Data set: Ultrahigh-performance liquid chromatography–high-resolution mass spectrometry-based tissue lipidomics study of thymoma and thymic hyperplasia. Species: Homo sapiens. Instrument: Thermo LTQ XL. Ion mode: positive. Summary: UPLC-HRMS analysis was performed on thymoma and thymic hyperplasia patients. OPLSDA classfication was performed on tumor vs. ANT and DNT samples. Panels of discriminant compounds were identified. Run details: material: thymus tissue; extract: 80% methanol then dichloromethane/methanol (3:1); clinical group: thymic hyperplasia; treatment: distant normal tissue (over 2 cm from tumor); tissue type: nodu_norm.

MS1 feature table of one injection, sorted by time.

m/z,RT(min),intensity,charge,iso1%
790.558,1.51,3.4e3,-,-
637.467,1.53,5.5e3,2,82
273.494,1.53,3.0e3,-,-
615.454,1.55,4.7e3,2,100
566.412,1.55,3.6e3,-,-
565.566,1.57,1.7e4,1,39
102.126,1.57,9.0e3,-,-
540.424,1.57,6.7e3,1,49
384.337,1.57,5.5e3,-,-
180.081,1.57,4.5e3,-,-
213.005,1.57,3.6e3,-,-
621.628,1.58,8.0e3,1,48
426.393,1.58,7.2e3,-,-
512.393,1.58,6.1e3,1,31
500.466,1.58,4.5e3,-,-
447.325,1.58,3.6e3,-,-
329.352,1.58,2.5e3,-,-
550.439,1.60,7.6e3,1,36
301.322,1.60,6.4e3,-,-
549.407,1.60,5.9e3,-,-
368.247,1.60,4.8e3,-,-
460.321,1.60,4.7e3,-,-
368.352,1.60,4.4e3,-,-
550.410,1.60,4.4e3,-,-
327.337,1.62,2.4e4,1,18
425.305,1.62,1.9e4,1,17
647.644,1.62,1.3e4,1,46
100.112,1.62,7.8e3,-,-
486.336,1.62,3.3e3,-,-
209.097,1.62,2.9e3,-,-
638.335,1.62,2.8e3,-,-
122.096,1.64,2.2e4,-,-
340.394,1.64,2.0e4,1,17
130.086,1.64,6.7e3,-,-
413.265,1.64,5.3e3,-,-
547.457,1.64,4.7e3,-,-
571.429,1.64,4.6e3,-,-
394.262,1.64,4.5e3,-,-
332.292,1.64,4.0e3,-,-
591.581,1.66,1.8e4,1,35
